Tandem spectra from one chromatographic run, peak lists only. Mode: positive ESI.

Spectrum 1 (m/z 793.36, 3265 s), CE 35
775.28 100
717.08 92
774.18 62
747.35 61
761.25 49
673.26 39
457.10 38
760.19 27
439.32 25
635.28 20
749.07 19
746.63 18
699.25 17
411.26 15

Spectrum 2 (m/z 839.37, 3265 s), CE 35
809.34 100
795.43 56
748.43 37
596.97 29
767.12 29
790.95 27
676.48 26
290.13 23
503.15 22
461.35 18
823.26 17
321.44 17
616.91 13
462.36 12

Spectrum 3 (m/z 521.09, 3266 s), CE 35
345.04 100

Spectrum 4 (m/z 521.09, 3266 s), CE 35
346.03 100
345.08 61

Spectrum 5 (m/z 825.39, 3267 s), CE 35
304.94 100
649.33 96
502.56 74
792.11 60
765.02 53
303.37 43
797.05 43
662.56 40
789.52 32
379.20 32
825.44 25
781.13 22
381.44 21
464.31 19

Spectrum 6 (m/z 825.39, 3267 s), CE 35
650.28 100
794.37 81
305.00 38
790.21 36
825.61 35
808.17 33
678.64 32
578.50 28
782.56 25
758.44 22
692.68 22
609.35 18
318.20 17
749.27 16

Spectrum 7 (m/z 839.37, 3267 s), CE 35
715.11 100
822.73 77
665.37 77
808.62 62
797.20 61
761.23 58
749.12 39
710.56 38
785.25 38
660.60 32
676.36 30
550.45 29
417.27 26
416.40 25

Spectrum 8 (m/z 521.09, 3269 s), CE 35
345.07 100

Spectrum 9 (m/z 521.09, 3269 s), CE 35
346.07 100
345.09 44

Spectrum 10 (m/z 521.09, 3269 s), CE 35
347.05 100
346.09 84
345.09 62

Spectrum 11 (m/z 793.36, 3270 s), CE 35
776.27 100
762.16 62
718.23 57
748.29 33
700.44 22
674.42 16
632.26 16
744.34 15
412.52 14
347.69 14
440.49 13
500.31 12
618.68 12
793.51 12

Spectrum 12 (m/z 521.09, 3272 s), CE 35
345.10 100
346.03 96

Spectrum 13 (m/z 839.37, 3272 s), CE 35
716.32 100
317.36 75
820.79 74
247.21 59
430.33 36
659.38 33
318.36 31
623.48 22
663.16 22
397.20 18
671.74 15

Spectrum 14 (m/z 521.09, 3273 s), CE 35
347.07 100
346.06 56
345.10 51

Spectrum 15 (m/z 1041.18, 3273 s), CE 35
704.40 100
865.13 57
1023.53 51
393.08 47
878.43 46
374.92 38
995.09 38
997.39 35
835.34 30
864.19 25
705.40 22
687.00 22
701.17 22
692.23 20

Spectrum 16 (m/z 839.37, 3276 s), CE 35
839.02 100
663.40 81
820.02 56
715.27 51
671.37 26
609.62 16
349.35 15
807.51 14
453.08 13
665.28 13
677.35 11

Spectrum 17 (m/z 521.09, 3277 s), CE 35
346.07 100
347.07 96
345.10 61

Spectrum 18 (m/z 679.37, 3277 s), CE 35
661.21 100
647.25 57
643.18 22
522.28 14
431.38 13
359.21 13
556.17 10
629.30 10
503.08 9
457.15 7
413.30 7
464.34 7
521.61 6
429.33 6

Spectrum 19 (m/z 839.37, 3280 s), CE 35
807.39 100
552.44 41
663.67 36
779.48 33
752.58 25
659.79 23
662.84 22
662.08 22
795.67 14

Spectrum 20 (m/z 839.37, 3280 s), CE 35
822.35 100
751.97 51
808.38 45
416.57 43
397.40 40
488.45 37
682.16 29
677.81 28
398.30 25
796.44 23
700.63 23
718.24 22
642.87 19
682.86 18

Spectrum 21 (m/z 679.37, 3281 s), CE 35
661.24 100
647.22 70
643.27 33
522.06 22
359.13 14
629.24 13
431.31 12
503.04 11
556.19 11
457.17 9
524.06 8
464.28 6
507.90 4
401.27 4

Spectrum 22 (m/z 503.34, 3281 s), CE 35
458.36 100
486.21 49
457.72 45
440.23 31
442.36 29
424.24 20
485.45 11
396.35 9
204.11 8
468.13 8
329.12 7
378.29 7
441.68 5
412.29 5

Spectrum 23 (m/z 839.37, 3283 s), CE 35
822.42 100
808.37 91
790.03 41
664.24 37
611.44 32
665.27 31
642.52 26
470.46 24
782.01 19
604.29 19
718.46 18
803.39 17
796.45 16
715.60 14

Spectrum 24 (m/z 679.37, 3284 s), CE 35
661.28 100
647.20 77
522.18 23
643.14 20
359.09 19
629.22 16
660.67 14
464.22 11
516.20 9
490.30 8
556.24 7
503.29 6
524.08 6
320.28 6

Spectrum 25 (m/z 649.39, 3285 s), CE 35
631.30 100
617.16 88
603.08 51
457.23 31
478.08 24
613.14 23
492.16 23
589.25 22
605.26 22
557.19 14
448.27 13
459.92 12
434.26 10
567.18 9

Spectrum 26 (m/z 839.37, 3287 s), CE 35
741.00 100
839.38 98
293.14 94
678.21 90
674.40 89
804.14 86
798.37 67
808.54 67
578.06 65
821.63 64
822.23 55
713.16 52
673.39 26
633.38 23

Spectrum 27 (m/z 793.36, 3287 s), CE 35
760.33 100
717.07 91
699.16 77
775.18 75
761.36 75
747.26 65
439.28 43
457.28 39
617.34 38
612.63 23
631.33 22
775.85 21
421.43 20
728.20 20

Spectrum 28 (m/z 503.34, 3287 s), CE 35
458.26 100
486.14 39
442.31 29
457.56 27
440.37 18
485.50 17
424.26 16
396.32 8
439.69 8
203.07 6
468.40 5
460.26 4
204.19 4
441.27 4

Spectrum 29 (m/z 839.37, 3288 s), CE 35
665.32 100
581.33 77
816.57 48
765.12 47
815.75 39
773.32 38
638.02 35
380.10 33
809.31 33
546.54 30
609.43 28
333.09 28
600.53 24
795.22 23

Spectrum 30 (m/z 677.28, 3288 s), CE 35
645.18 100
659.15 90
514.15 42
520.28 41
522.20 28
337.03 26
319.13 26
627.11 16
429.30 16
554.01 15
301.21 12
641.12 8
521.36 7
482.23 6

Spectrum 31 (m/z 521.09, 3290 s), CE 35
345.10 100

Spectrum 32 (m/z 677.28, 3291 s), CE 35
645.29 100
659.34 53
514.24 51
521.99 38
520.17 27
482.15 16
658.67 13
640.98 13
337.01 12
319.22 10
429.40 10
627.26 7
644.25 6
554.16 6

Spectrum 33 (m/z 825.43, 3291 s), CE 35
650.11 100
771.16 95
691.26 82
517.56 78
330.95 58
688.17 55
663.75 40
764.96 37

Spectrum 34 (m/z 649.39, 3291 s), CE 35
617.28 100
589.20 34
477.96 20
492.17 18
631.22 15
460.20 11
613.22 10
557.18 9
434.33 8
599.21 7
573.17 5
581.25 3
401.24 3
632.28 3

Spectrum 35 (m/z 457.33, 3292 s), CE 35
412.21 100
440.28 93
394.37 54
422.32 48
396.26 17
264.18 13
203.11 12
204.13 12
376.23 11
202.07 10
414.45 10
263.26 9
201.10 9
384.42 9

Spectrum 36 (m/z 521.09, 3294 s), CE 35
345.05 100

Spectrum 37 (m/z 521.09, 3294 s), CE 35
346.04 100
345.09 50
490.20 4

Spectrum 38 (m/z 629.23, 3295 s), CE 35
611.27 100
597.37 46
239.24 21
482.32 18
579.30 16
476.22 15
440.35 14
585.26 13
490.33 13
504.29 13
305.15 13
460.31 12
592.52 12
389.15 11

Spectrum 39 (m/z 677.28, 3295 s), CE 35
645.15 100
520.22 94
648.48 60
659.32 50
514.16 49
677.56 46
337.10 45
522.22 42
548.03 35
500.60 31
429.21 28
476.29 24
617.28 18
524.62 17

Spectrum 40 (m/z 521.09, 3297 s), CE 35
345.07 100

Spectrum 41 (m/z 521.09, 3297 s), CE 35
346.05 100
345.09 45
490.17 3

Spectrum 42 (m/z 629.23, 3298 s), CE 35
611.29 100
466.39 52
585.34 46
569.30 28
601.22 26
476.23 26
301.11 24
458.14 24
366.82 23
464.13 22
584.66 18
596.95 18
478.33 18
303.07 17

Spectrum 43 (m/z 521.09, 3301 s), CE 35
346.09 100
345.18 68
490.26 3

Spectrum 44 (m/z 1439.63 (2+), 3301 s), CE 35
1061.26 100
789.03 78
1171.67 63

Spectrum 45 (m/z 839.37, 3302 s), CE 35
807.12 100
793.21 85
820.86 72
789.31 69
821.47 45
641.33 44
719.00 37
627.11 34
775.33 34
745.31 34
651.18 32
519.23 30
677.17 27
763.40 26

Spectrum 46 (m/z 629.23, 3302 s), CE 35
601.31 100
611.39 79
287.10 55
596.63 51
506.33 42
281.04 40
466.22 36
620.39 35
476.49 35
464.30 34
299.08 33
585.16 31
453.49 31
446.13 27

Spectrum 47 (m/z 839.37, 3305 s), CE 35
779.25 100
793.84 39
492.19 26
780.50 24
689.13 18
723.39 17
658.13 13

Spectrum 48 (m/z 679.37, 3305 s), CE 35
647.17 100
359.23 65
661.21 37
522.32 19
507.83 12
643.02 10
464.40 10
512.04 10
629.27 8
604.34 8
521.58 8
524.06 7
617.21 7
422.97 7

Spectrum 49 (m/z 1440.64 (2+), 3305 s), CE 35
1417.22 100
625.52 70
779.35 43

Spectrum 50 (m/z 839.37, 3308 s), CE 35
718.42 100
701.29 89
538.97 74
310.43 60
335.27 60
676.27 51
651.19 50
779.25 29

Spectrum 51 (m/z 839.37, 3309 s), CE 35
790.43 100
808.01 87
822.02 64
750.65 52
660.20 44
649.31 40
710.59 37
590.74 35
663.04 34
823.35 27
796.20 20
597.06 18
600.68 17
394.30 17

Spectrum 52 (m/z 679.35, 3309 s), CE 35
647.15 100
661.21 79
522.20 32
629.26 29
643.17 17
359.09 12
503.08 9
507.98 7
456.90 7
490.21 6
464.23 6
484.66 5
439.33 5
512.33 5

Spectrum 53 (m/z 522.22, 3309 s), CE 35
346.09 100
490.16 69
345.10 36
347.16 3
494.24 2

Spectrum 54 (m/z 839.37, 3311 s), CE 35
822.50 100
399.98 71
572.43 49
526.24 46
807.87 42
821.39 32
779.34 30
812.15 28
703.17 27
284.92 25
563.66 23
660.62 21
642.28 20
808.51 20

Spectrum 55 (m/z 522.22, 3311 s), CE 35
490.17 100
346.05 97
345.08 35
494.23 4
347.16 2
504.26 2

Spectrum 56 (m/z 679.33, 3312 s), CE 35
647.23 100
661.28 71
522.02 37
643.15 27
629.28 16
457.13 14
359.06 12
503.11 12
611.34 11
464.30 9
431.34 8
439.20 8
603.14 8
508.13 7

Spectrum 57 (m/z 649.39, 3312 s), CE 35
617.18 100
631.23 83
602.80 60
457.07 37
589.16 31
478.07 20
492.14 17
460.21 16
567.18 12
585.16 11
613.15 11
433.97 11
599.05 8
502.71 7

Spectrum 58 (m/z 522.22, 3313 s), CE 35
490.15 100
346.08 74
345.08 27
494.20 3
373.16 2

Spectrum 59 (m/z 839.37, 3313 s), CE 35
822.07 100
810.51 96
808.58 93
723.28 71
664.61 55
782.20 51
361.91 46
625.45 44
759.42 41
678.37 34
804.24 30
736.07 21
458.14 16
677.04 16

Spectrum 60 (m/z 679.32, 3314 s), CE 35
647.28 100
661.19 95
522.26 31
629.35 29
457.15 28
503.20 21
643.21 17
464.18 15
359.14 13
490.18 11
521.33 10
633.05 9
646.59 9
439.29 8

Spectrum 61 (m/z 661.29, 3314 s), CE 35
629.21 100
504.22 25
643.20 17
506.14 11
305.17 4
611.16 4
508.22 3
615.25 3
522.20 3
460.19 2
457.23 2
472.14 2

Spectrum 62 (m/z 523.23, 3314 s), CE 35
347.10 100
491.16 92
346.07 22
345.08 21
490.38 10
495.08 3
505.26 3

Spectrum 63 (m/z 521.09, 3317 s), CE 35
345.06 100

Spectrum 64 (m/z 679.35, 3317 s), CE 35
647.12 100
660.99 79
522.04 47
503.03 33
629.29 26
457.13 24
643.42 11
490.14 10
411.45 9
633.14 9
464.16 8
611.28 8
431.32 8
484.82 8

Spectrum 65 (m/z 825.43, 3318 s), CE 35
765.36 100
793.34 93
489.41 82
807.40 59
519.43 49
649.74 21
488.09 18
270.97 18
663.93 16
300.05 15
627.68 13
730.81 13
632.03 13
631.24 11

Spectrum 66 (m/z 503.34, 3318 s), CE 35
458.28 100
486.17 49
329.17 35
440.11 28
442.21 24
457.63 17
424.40 13
472.26 12
476.35 11
204.20 7
459.60 7
460.33 6
423.56 6
351.07 5

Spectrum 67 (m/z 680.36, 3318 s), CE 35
648.31 100
345.17 93
662.23 83
457.88 24
630.13 21
522.94 21
504.42 17
330.12 15
663.28 15
644.05 14
491.15 10
432.42 10
639.07 9
618.62 9

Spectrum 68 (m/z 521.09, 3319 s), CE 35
345.05 100

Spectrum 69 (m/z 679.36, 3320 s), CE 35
647.28 100
661.22 83
522.21 50
503.13 46
457.28 35
615.24 17
629.14 17
643.34 16
439.29 15
485.00 13
490.18 11
660.57 11
603.12 11
464.25 11

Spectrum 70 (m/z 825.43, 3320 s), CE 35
793.08 100
765.37 68
489.21 28
649.52 24
733.63 22
499.40 20
789.67 19
763.11 19
559.22 16
663.78 16
659.28 16
797.12 15
490.58 15
807.40 13

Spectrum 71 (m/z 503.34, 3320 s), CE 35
458.13 100
486.00 42
329.08 31
442.24 22
440.29 19
424.30 9
460.22 9
378.35 7
468.21 7
494.16 7
476.29 6
203.20 5
396.16 5
204.12 5

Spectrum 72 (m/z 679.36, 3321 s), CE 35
345.14 100
648.24 100
662.31 60
504.06 30
644.07 29
523.12 25
330.08 16
432.40 12
522.31 11
622.07 11
605.26 9
465.27 9
442.61 8
658.22 8

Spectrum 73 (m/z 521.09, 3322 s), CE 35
345.08 100

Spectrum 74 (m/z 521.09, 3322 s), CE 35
345.14 100
346.11 83
490.13 60

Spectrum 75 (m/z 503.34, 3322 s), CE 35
458.29 100
329.09 62
486.04 58
442.25 30
440.19 22
457.59 14
460.25 12
468.08 10
424.18 9
472.36 8
486.89 6
494.98 6
396.29 5
444.38 5

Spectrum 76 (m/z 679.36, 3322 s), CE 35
345.11 100
648.10 65
662.25 47
330.16 16
523.37 15
464.88 14
644.21 12
486.07 12
630.39 11
457.45 10
612.18 9
432.24 9
618.48 9
491.31 9

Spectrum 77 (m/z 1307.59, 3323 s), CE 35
1025.62 100
1018.27 88
1131.37 73
1289.73 57
1113.13 33

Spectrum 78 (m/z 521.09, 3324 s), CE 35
346.04 100
345.08 60
490.15 54

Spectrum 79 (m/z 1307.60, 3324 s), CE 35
1143.52 100
464.06 57
471.42 40

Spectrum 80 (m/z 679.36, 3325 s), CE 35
345.10 100
648.22 61
662.18 52
330.08 24
630.18 19
504.23 17
612.39 12
644.71 11
465.15 10
458.21 10
644.10 9
485.90 9
440.44 9
508.81 9

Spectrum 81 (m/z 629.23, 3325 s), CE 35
506.16 100
597.40 30
610.77 19
611.65 13
596.77 9
507.05 5
421.24 4
255.00 4
564.37 3
317.20 3
347.19 3
600.40 3
489.34 3
303.21 3

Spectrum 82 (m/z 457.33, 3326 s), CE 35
412.35 100
440.20 94
394.30 66
422.40 58
376.15 32
396.36 29
204.15 28
442.69 25
378.13 22
202.14 19
264.19 18
262.11 15
203.22 14
370.19 14

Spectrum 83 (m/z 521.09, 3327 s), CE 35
346.08 100
345.15 79
490.24 33
360.07 3
359.07 2

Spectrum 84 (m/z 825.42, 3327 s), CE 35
695.54 100
649.21 51
751.57 44
793.09 42
488.24 36
662.99 35
684.25 32
807.20 29
469.20 27
351.91 26
763.33 26
567.10 25
688.05 24
797.35 24

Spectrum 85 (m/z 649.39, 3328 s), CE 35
455.25 100
618.10 89
493.27 79
310.19 77
632.46 65
631.69 59
603.71 57
457.99 49
492.47 37
336.18 36
604.42 36
641.18 21
341.23 21
614.22 19

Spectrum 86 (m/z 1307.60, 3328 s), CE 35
979.02 100
1145.05 99
1111.08 59
1230.48 22

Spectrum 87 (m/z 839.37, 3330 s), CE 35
807.32 100
821.36 55
670.40 21
662.54 19
583.03 16
641.36 15
820.27 15
764.82 14
602.37 13
716.31 13
376.72 12
439.28 11
432.32 9
285.14 9

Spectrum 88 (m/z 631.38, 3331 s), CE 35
613.20 100
455.33 72
595.24 47
457.28 35
585.25 31
409.21 29
437.24 29
567.16 27
508.28 24
599.40 24
393.26 21
411.26 18
391.43 16
577.37 14

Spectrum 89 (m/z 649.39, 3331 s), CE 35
618.32 100
493.05 91
632.11 43
604.05 39
310.09 37
590.28 35
455.33 33
614.26 26
600.22 24
558.37 16
336.26 13
438.47 13
527.08 10
633.07 9

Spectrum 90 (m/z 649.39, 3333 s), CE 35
492.25 100
602.94 94
617.28 94
631.31 87
457.21 66
589.10 32
613.21 22
567.15 16
599.24 16
434.30 14
584.97 12
439.27 11
478.04 9
460.27 9

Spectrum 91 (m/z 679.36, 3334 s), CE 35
647.26 100
522.10 58
661.10 43
629.11 28
431.28 24
643.17 21
503.19 18
615.24 15
464.20 14
457.28 13
490.05 11
413.28 11
485.12 10
611.19 9

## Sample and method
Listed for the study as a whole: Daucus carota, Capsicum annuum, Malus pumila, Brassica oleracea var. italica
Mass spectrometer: LTQ-FT (Thermo Fisher Scientific)
Sample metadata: tissue: shoot; isolate: KDRI2022_SE62_KP013; organism: Spinacia oleracea
Data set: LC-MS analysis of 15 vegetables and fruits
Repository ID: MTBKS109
